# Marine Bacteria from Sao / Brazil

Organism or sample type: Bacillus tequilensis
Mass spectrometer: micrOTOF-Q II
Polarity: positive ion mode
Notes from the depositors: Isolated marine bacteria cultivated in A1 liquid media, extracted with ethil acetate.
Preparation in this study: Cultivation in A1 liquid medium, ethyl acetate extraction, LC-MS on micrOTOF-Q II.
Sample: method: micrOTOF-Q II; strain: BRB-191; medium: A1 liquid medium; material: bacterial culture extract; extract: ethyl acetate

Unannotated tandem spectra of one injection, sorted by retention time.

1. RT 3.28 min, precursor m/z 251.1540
strong (>30%): 110.070
medium (5-30%): 93.039 94.035 95.050 251.151
weak (<5%): 96.077 97.035 105.040 106.063 108.045 109.037 111.070 113.071 119.041 121.074 122.055 150.047 234.130

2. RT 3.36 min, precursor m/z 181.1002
strong (>30%): 106.061
medium (5-30%): 91.049 94.044 97.004 97.068 103.047 104.048 108.061 110.067 113.956 117.057 133.078 134.113 136.070 144.959 153.096 161.103 163.080

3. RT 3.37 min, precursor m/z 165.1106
strong (>30%): 106.060 117.055 118.059
medium (5-30%): 93.055 94.059 95.059 96.033 102.063 105.073 107.083 109.057 112.025 114.042 121.051 123.076 130.070 131.073 132.057

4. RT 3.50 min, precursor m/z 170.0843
strong (>30%): 96.041 108.043 109.053 125.054 126.065
medium (5-30%): 97.051 115.084 118.038 138.053 150.107 153.031

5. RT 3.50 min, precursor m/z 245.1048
strong (>30%): 98.059 125.069 181.096
medium (5-30%): 95.041 108.078 113.025 126.073 137.056 182.091
weak (<5%): 92.050 97.071 99.031 107.073 111.050 122.030 129.046 151.081 153.102

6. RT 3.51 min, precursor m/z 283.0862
strong (>30%): 94.035 110.044 113.025 137.043 150.073 265.202
medium (5-30%): 93.054 100.109 108.049 108.099 109.062 159.125 264.118 266.096 281.107

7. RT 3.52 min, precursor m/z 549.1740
strong (>30%): 267.077 302.108 303.126 305.092 306.090
medium (5-30%): 107.054 108.051 112.957 144.041 190.844 260.001 286.981 300.058 304.111 304.211 308.128 337.150 339.039

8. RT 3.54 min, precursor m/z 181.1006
strong (>30%): 104.046 106.061 120.053 122.055
medium (5-30%): 98.055 108.094 110.066 111.059 117.053 121.061 125.091 148.118 151.022

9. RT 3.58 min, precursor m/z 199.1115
strong (>30%): 103.050 109.070 130.063
medium (5-30%): 95.057 96.037 97.074 104.046 107.056 108.060 110.096 113.070 115.053 117.055 121.108 125.069 128.096 136.077 145.072

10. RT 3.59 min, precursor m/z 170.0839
strong (>30%): 109.050
medium (5-30%): 96.042 98.056 110.050 112.034 112.093 119.054 124.036 125.042 126.069 133.081 137.045 138.045 140.031 154.049 155.054 156.067 170.081

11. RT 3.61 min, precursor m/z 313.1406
strong (>30%): 313.138
medium (5-30%): 98.058 103.044 106.087 110.066 112.022 112.085 113.030 114.095 123.071 128.962 134.047 135.064 281.134 282.090 294.129 296.174 311.177

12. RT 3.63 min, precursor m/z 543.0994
strong (>30%): 267.075 297.118 298.118 300.132 301.139 302.115 543.101
medium (5-30%): 125.075 135.052 141.989 269.030 279.093 283.081 296.098 299.047 317.022 319.014 479.090

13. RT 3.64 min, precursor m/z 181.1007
strong (>30%): 94.062 125.067
medium (5-30%): 93.050 95.992 97.079 98.055 106.059 119.057 120.045 121.076 121.890 122.058 123.006 123.078 127.096 139.169 150.081 179.079

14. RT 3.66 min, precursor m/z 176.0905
strong (>30%): 91.022 97.081 104.051 105.064 107.060 114.029 115.068 118.063 121.076
medium (5-30%): 86.005 94.055 100.018 102.025 117.055 126.036 129.057 131.058 132.058

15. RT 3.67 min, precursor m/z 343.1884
strong (>30%): 343.185
medium (5-30%): 100.107 109.071 125.069 126.044 317.029 325.171 340.046 341.270
weak (<5%): 114.050 130.103 170.090 261.084 282.020 299.013 315.032 325.312 326.185

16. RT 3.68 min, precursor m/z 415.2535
strong (>30%): 110.057 415.250
medium (5-30%): 97.060 109.053 114.111 126.047 130.153 182.105 245.157 251.006 268.090 272.168 300.090 317.022 377.113 395.192 395.444 413.215

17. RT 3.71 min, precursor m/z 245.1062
strong (>30%): 125.071 181.102
medium (5-30%): 98.058 126.072 153.102 182.102
weak (<5%): 97.072 111.051

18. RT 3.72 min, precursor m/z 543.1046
strong (>30%): 297.122 317.028 543.105
medium (5-30%): 135.048 267.081 296.123 298.123 299.012 299.125 300.116 301.116 302.115 303.143 315.028 340.039 479.107 480.105 541.103

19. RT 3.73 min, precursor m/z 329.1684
strong (>30%): 329.168
medium (5-30%): 109.076
weak (<5%): 98.982 118.094 123.121 126.070 130.057 131.058 154.131 155.081 267.165 268.997 269.121 274.059 301.066 311.160 317.010 327.117

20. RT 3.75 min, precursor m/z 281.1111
strong (>30%): 123.075 281.110
medium (5-30%): 103.051 106.062 107.049 108.062 110.093 124.077 134.071 192.847 263.101 264.132 265.111
weak (<5%): 100.071 125.009 130.069 171.103 276.305

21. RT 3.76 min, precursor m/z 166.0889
strong (>30%): 103.053 104.048 105.042 107.061 133.056
medium (5-30%): 96.035 99.013 106.060 108.046 109.055 117.055 120.074 132.044 134.046 142.043 147.112 148.083 150.104

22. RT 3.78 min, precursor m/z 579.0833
strong (>30%): 334.993 335.120 336.127 336.989 340.042 543.104
medium (5-30%): 122.075 267.069 299.057 318.125 332.993 333.113 334.145 337.096 352.015 376.014 514.101 542.092

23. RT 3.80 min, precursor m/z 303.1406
strong (>30%): 100.074 103.050 105.068 107.044 109.000 110.020 121.022 123.082 128.935 133.047 139.101 159.069 195.072 259.032 269.067 283.102 286.122 301.167

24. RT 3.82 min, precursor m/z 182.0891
strong (>30%): 93.048 94.061 96.037 109.006 125.068
medium (5-30%): 95.002 98.011 105.054 112.035 117.046 120.062 121.063 124.035 126.085 131.970 164.082 165.048 166.008

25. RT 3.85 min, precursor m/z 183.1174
strong (>30%): 93.047 94.059 94.990 95.057 96.053 97.965 100.068 110.010 110.049 118.066 120.035 122.062 124.004 125.067 140.045 148.036 164.072 165.054

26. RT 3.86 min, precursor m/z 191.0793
strong (>30%): 89.035 91.052 97.028 98.000 103.053 104.057 105.062 107.053 109.027 111.040 115.049 116.051 117.056 118.068 129.077
medium (5-30%): 125.088 134.054 135.057

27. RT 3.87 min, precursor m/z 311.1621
strong (>30%): 293.160 311.163
medium (5-30%): 100.073 109.045 122.063 123.079 124.077 269.023 287.030 294.161 309.138
weak (<5%): 73.998 93.038 107.052 110.048 263.139 282.142 292.096

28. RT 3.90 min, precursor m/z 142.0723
strong (>30%): 113.026 126.032
medium (5-30%): 95.057 99.025 102.043 112.025
weak (<5%): 95.996 97.006 100.031 117.153

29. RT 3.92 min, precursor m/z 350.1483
strong (>30%): 250.143 350.150
medium (5-30%): 95.024 109.048 133.053 140.073 141.163 145.014 160.061 180.106 251.150 264.054 287.038 304.081 322.063 323.089 333.117 334.137

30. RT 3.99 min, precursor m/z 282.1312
strong (>30%): 123.074 282.130
medium (5-30%): 98.060 100.072 103.047 106.062 108.068 109.065 110.064 113.017 122.065 124.080 154.040 154.098 155.049 156.034 159.058 280.142

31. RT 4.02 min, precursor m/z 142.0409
strong (>30%): 112.019 113.030 126.040
medium (5-30%): 97.004 98.000 99.018 100.065 102.039 104.046 114.034 115.054 116.050 129.053 130.058
weak (<5%): 99.901 109.889

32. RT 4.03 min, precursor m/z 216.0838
strong (>30%): 95.009 103.048 104.048 106.066 107.051 110.059 118.051 120.054 130.059 136.046
medium (5-30%): 105.050 111.054 117.049 119.037 128.045 132.069 198.064 216.088

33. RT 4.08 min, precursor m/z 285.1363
strong (>30%): 103.054 110.070 285.133
medium (5-30%): 95.048 106.065 107.094 108.063 109.049 120.078 121.074 123.087 125.103 130.059 136.069 144.049 267.127 268.090 283.121

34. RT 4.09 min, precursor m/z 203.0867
strong (>30%): 115.052 117.059 130.062
medium (5-30%): 89.027 102.046 103.050 104.055 105.059 106.051 113.037 116.057 123.081 131.066 132.078 142.080 143.067 159.087 160.077

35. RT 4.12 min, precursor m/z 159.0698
strong (>30%): 98.002 100.018 102.041 103.051 115.057 124.019 130.064
medium (5-30%): 97.058 99.005 104.040 105.056 112.021 116.022 117.025 131.059 132.073 140.042 142.033

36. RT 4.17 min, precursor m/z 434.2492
strong (>30%): 434.247
medium (5-30%): 126.085 154.083 263.167 373.168 416.217
weak (<5%): 286.117 290.227 305.073 340.109 342.196 348.093 380.122 381.133 399.087 409.073 411.187 414.204

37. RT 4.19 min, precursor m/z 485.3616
strong (>30%): 485.358
medium (5-30%): 102.086 299.139 317.128 352.238 373.024 469.207
weak (<5%): 108.022 121.076 123.114 136.070 150.053 277.125 303.095 329.994 340.033 367.145 435.953

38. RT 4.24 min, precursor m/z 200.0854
strong (>30%): 103.050 115.058 116.053 117.059 130.063 142.064
medium (5-30%): 104.054 106.061 107.049 108.051 110.037 123.053 128.057 131.070 134.047 143.072 157.070 159.084

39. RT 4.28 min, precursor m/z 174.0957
strong (>30%): 103.050 130.065
medium (5-30%): 102.044 104.047 105.060 107.054 116.055 117.066 131.063 133.055 147.088 158.066
weak (<5%): 100.071 106.057 112.081 115.045 129.057 148.074

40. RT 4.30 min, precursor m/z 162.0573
strong (>30%): 102.042 103.055 105.072 106.064 115.047 116.043 121.049 130.057 131.067 134.052 160.079
medium (5-30%): 89.029 91.052 104.042 117.061 118.069 135.066 141.857

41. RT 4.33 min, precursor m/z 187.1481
strong (>30%): 104.051 115.055 128.105
medium (5-30%): 89.075 95.044 98.058 103.050 114.023 116.051 117.050 118.057 129.073 129.099 131.073 143.079 145.142 147.076 157.055

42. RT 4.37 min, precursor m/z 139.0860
strong (>30%): 105.038 107.055 108.070 109.080 121.074
medium (5-30%): 94.052 96.068 121.010 123.067

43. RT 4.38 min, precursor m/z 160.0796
strong (>30%): 115.054 116.051 117.056 130.059 142.068 160.076
medium (5-30%): 89.036 90.044 91.050 96.080 102.043 103.045 105.047 113.037 118.060 132.070 140.054 158.060

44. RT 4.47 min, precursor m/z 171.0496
strong (>30%): 92.050 98.092 107.048 109.010 126.020 141.045
medium (5-30%): 91.046 94.057 96.078 98.006 100.070 108.046 110.003 122.012 124.073 125.038 130.066 154.049

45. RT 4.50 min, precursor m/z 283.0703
strong (>30%): 93.045 110.072 120.076 122.073 123.074 130.064 257.141 283.071
medium (5-30%): 95.057 96.027 103.060 109.071 121.036 158.062 159.077 265.046 268.115 281.162

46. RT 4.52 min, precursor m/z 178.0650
strong (>30%): 103.049 104.048 105.049 108.075 117.046 130.063 136.053
medium (5-30%): 94.049 95.055 102.048 106.058 107.059 123.091 128.050 133.068 148.082 158.047 178.065

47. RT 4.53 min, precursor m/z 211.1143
strong (>30%): 95.052 96.073 97.020 98.052 100.069 106.062 107.060 108.046 109.075 110.068 111.061 113.105 115.054 118.060 127.020 137.086 140.049 157.022

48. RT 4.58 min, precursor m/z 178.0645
strong (>30%): 103.051 105.046 136.049
medium (5-30%): 93.045 94.060 96.040 97.067 104.051 106.060 107.056 108.058 108.087 118.045 129.042 130.062 131.071 133.055 160.060

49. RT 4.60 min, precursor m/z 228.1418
strong (>30%): 96.077 98.044 109.062 113.039 113.111 141.107
medium (5-30%): 85.035 94.063 97.073 108.061 111.055 114.047 115.056 119.054 123.090 131.046 137.062 142.109

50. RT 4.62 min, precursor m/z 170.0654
strong (>30%): 91.049 107.050 108.047 109.012 110.014 122.009 139.040
medium (5-30%): 89.038 95.985 97.966 98.009 99.021 111.032 121.015 138.031 141.054 153.021 156.021

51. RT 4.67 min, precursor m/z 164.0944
strong (>30%): 93.031 105.066 106.060 134.051
medium (5-30%): 103.041 107.075 109.075 115.051 121.080 131.069 133.094 135.092 136.072 145.089 148.032

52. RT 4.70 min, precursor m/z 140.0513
strong (>30%): 104.044 108.090 121.070
medium (5-30%): 96.063 106.027 108.992 109.066 111.091 121.148

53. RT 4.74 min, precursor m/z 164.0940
strong (>30%): 93.048 102.044 103.048 104.044 105.076 106.070 107.073 110.056 117.066 135.086 149.062
medium (5-30%): 91.044 101.014 104.884 109.006 120.074 128.055 135.961

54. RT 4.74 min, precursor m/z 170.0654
strong (>30%): 98.093 108.057 156.016
medium (5-30%): 99.015 100.032 106.070 109.025 110.016 111.040 130.091 137.053 139.043

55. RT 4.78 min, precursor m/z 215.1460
strong (>30%): 89.036 96.045 100.030 101.065 102.062 106.064 107.079 110.053 111.015 114.096 130.061 133.052 140.064 141.052 141.134 142.058 143.122 169.135

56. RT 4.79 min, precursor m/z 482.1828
strong (>30%): 291.131 349.158 412.139 482.187
medium (5-30%): 121.029 146.089 150.083 270.028 280.102 288.044 294.107 309.072 324.017 327.056 350.144 413.145 446.134 480.211

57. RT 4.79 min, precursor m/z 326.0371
strong (>30%): 308.027 324.148 326.040
medium (5-30%): 106.081 110.075 112.039 119.057 126.053 130.068 131.065 148.050 150.037 296.151 300.067 307.110 309.114 309.192 310.149

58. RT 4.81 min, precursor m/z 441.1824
strong (>30%): 309.147 441.186
medium (5-30%): 147.089 291.137 310.148
weak (<5%): 109.022 292.121 311.141

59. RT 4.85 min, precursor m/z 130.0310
strong (>30%): 112.029
medium (5-30%): 85.394 111.589 112.403 113.262 114.014 115.019
weak (<5%): 112.256

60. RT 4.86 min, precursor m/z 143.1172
strong (>30%): 112.030 113.033 115.050
medium (5-30%): 91.044 98.980 101.061 102.046 114.919 128.043 130.043

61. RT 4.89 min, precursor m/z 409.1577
strong (>30%): 277.118
medium (5-30%): 278.116 279.132 407.147
weak (<5%): 98.053 100.072 115.046 122.067 127.058 131.060 147.113 257.114 282.118 302.095 304.125 374.120 380.197 392.158

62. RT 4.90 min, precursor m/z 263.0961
strong (>30%): 123.078
medium (5-30%): 106.063 108.039 122.071 261.131 263.097
weak (<5%): 93.050 95.048 96.036 105.064 117.054 128.040 130.057 132.083 135.030 146.080 155.059 247.092

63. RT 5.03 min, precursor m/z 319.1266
strong (>30%): 301.122 319.130
medium (5-30%): 106.070 108.048 121.083 123.073 131.072 182.081 266.096 283.103 289.124 299.108 302.118 317.130
weak (<5%): 119.044 129.069 261.108 303.091

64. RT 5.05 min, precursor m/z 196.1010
strong (>30%): 91.050 119.049 137.061
medium (5-30%): 92.057 107.056 109.062 110.061 138.065
weak (<5%): 93.053 94.034 95.065 106.067 108.044 118.050 120.065 122.053 123.064 129.043

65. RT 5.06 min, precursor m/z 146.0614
strong (>30%): 89.035 104.050 118.061 146.065
medium (5-30%): 91.051 97.994 112.022 117.061 134.986

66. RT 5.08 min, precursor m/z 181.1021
strong (>30%): 94.061 96.070 104.053 107.071 110.004 118.059 121.070 122.053 133.071 136.074
medium (5-30%): 97.960 103.047 105.044 111.051 131.068 135.082 147.076 153.103

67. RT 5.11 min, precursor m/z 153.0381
strong (>30%): 107.055 109.008 110.080 123.091
medium (5-30%): 91.053 93.050 94.057 95.056 96.081 108.061 109.078 110.015 112.085 113.885 120.072 122.086 135.088 137.012

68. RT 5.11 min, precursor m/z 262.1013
strong (>30%): 123.078 262.103
medium (5-30%): 107.054 122.070 124.080 260.137
weak (<5%): 95.057 96.065 97.073 108.048 111.050 116.061 121.007 130.064 245.090

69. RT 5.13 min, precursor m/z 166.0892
strong (>30%): 94.062
medium (5-30%): 86.050 95.063 98.008 100.074 103.046 106.064 107.059 109.060 111.100 112.086 117.058 121.077 122.053
weak (<5%): 103.995 135.140 135.952

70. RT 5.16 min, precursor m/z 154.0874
strong (>30%): 107.064 122.078 123.089 135.093
medium (5-30%): 94.057 95.058 97.068 103.049 108.063 109.010 109.070 110.087 111.085 119.050 121.073 136.999 137.054 138.017

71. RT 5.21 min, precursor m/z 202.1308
strong (>30%): 102.090 103.056 115.050 116.051 128.053 129.047 130.063 143.069 168.074 184.111
medium (5-30%): 104.054 121.022 131.082 142.058 144.083 155.066 167.073 185.116

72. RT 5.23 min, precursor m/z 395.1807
strong (>30%): 263.136 395.181
medium (5-30%): 122.061 146.064 147.093 264.134 265.126 335.177 393.150
weak (<5%): 156.066 251.125 266.119 280.102 300.106 322.044 336.116 337.960 378.189

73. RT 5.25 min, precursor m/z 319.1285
strong (>30%): 301.120 319.129
medium (5-30%): 265.099 283.102 302.116
weak (<5%): 106.061 116.055 120.077 123.090 130.072 135.098 183.097 211.079 272.086 274.129 299.110 303.118 317.176

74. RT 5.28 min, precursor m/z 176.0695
strong (>30%): 102.043 103.052 130.067
medium (5-30%): 96.040 104.056 105.061 115.106 128.047 131.065 158.060
weak (<5%): 108.045 117.050 119.072 120.082 132.071 134.066 159.070 163.063
